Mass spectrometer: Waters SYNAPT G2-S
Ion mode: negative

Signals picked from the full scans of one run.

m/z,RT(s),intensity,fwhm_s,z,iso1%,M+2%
304.870,821,2.7e2,32,-,-,-
340.835,821,2.3e2,36,-,-,-
167.918,826,1.5e3,40,-,-,-
291.883,826,1.0e3,36,-,-,-
149.907,826,9.2e2,36,-,-,-
323.855,826,9.1e2,40,-,-,-
211.908,826,7.4e2,48,-,-,-
166.910,826,7.0e2,40,-,-,-
482.810,826,7.0e2,28,-,-,-
135.902,826,7.0e2,33,-,-,-
418.845,826,6.9e2,23,-,-,-
261.849,826,6.7e2,32,-,-,-
605.755,826,6.3e2,31,-,-,-
354.833,826,5.6e2,23,-,-,-
395.781,826,5.4e2,36,-,-,-
443.830,826,4.9e2,20,-,-,-
191.936,826,4.9e2,36,-,-,-
618.785,826,4.6e2,28,-,-,-
260.862,826,4.6e2,23,-,-,-
537.769,826,4.1e2,31,-,-,-
152.923,826,3.6e2,28,-,-,-
439.883,826,3.5e2,23,-,-,-
227.883,826,3.4e2,40,-,-,-
346.840,826,3.4e2,33,-,-,-
272.881,826,2.9e2,36,-,-,-
452.810,826,2.7e2,25,-,-,-
591.719,826,2.6e2,28,-,-,-
447.809,826,2.5e2,56,-,-,-
261.889,826,2.4e2,44,-,-,-
378.778,826,2.3e2,28,-,-,-
188.933,826,1.4e2,28,-,-,-
146.937,829,1.5e3,36,-,-,-
488.827,829,1.5e3,31,-,-,-
375.876,829,1.1e3,36,-,-,-
143.935,829,9.2e2,40,-,-,-
278.853,829,8.3e2,28,-,-,-
294.829,829,8.3e2,36,-,-,-
206.973,829,6.5e2,40,-,-,-
285.908,829,5.9e2,36,-,-,-
459.830,829,5.7e2,56,-,-,-
218.868,829,5.6e2,28,-,-,-
495.739,829,5.3e2,25,-,-,-
233.930,829,5.3e2,28,-,-,-
428.792,829,5.1e2,28,-,-,-
463.766,829,4.8e2,20,-,-,-
388.801,829,4.5e2,36,-,-,-
478.771,829,3.5e2,40,-,-,-
205.935,829,3.5e2,64,-,-,-
149.928,829,3.3e2,28,-,-,-
469.780,829,3.0e2,20,-,-,-
421.807,829,2.6e2,23,-,-,-
556.751,829,2.3e2,23,-,-,-
495.849,829,2.2e2,25,-,-,-
446.763,829,2.2e2,20,-,-,-
228.891,829,2.1e2,25,-,-,-
505.837,829,2.0e2,33,-,-,-
240.902,833,8.4e2,28,-,-,-
350.857,833,8.1e2,36,-,-,-
117.936,833,7.4e2,40,-,-,-
427.856,833,6.0e2,31,-,-,-
428.796,833,5.5e2,48,-,-,-
527.815,833,4.4e2,40,-,-,-
595.697,833,4.3e2,36,-,-,-
407.814,833,4.3e2,20,-,-,-
576.759,833,3.8e2,33,-,-,-
392.844,833,3.5e2,25,-,-,-
574.755,833,3.2e2,31,-,-,-
506.771,833,3.0e2,33,-,-,-
692.789,833,2.8e2,43,-,-,-
427.752,833,2.3e2,20,-,-,-
546.757,833,1.8e2,25,-,-,-
381.841,833,1.8e2,28,-,-,-
414.828,833,1.8e2,23,-,-,-
406.812,833,1.7e2,36,-,-,-
165.903,833,1.4e2,40,-,-,-
339.865,838,8.4e2,51,-,-,-
307.889,838,6.9e2,40,-,-,-
556.814,838,6.7e2,28,-,-,-
236.928,838,6.5e2,31,-,-,-
624.800,838,4.4e2,40,-,-,-
582.771,838,4.0e2,48,-,-,-
422.821,838,3.1e2,28,-,-,-
190.873,838,3.1e2,44,-,-,-
231.869,838,2.7e2,41,-,-,-
425.814,838,2.1e2,35,-,-,-
563.832,838,1.8e2,31,-,-,-
525.778,838,1.8e2,31,-,-,-
492.804,841,9.8e2,43,-,-,-
161.925,841,6.8e2,64,-,-,-
496.781,841,3.7e2,36,-,-,-
342.826,841,2.3e2,28,-,-,-
245.877,841,2.1e2,48,-,-,-
346.801,841,1.8e2,40,-,-,-
443.865,846,6.9e2,72,-,-,-
241.902,846,5.2e2,16,-,-,-
398.865,846,3.1e2,64,-,-,-
437.849,846,2.8e2,52,-,-,-
250.838,846,2.0e2,56,-,-,-
212.909,846,1.9e2,43,-,-,-
391.826,846,1.8e2,31,-,-,-
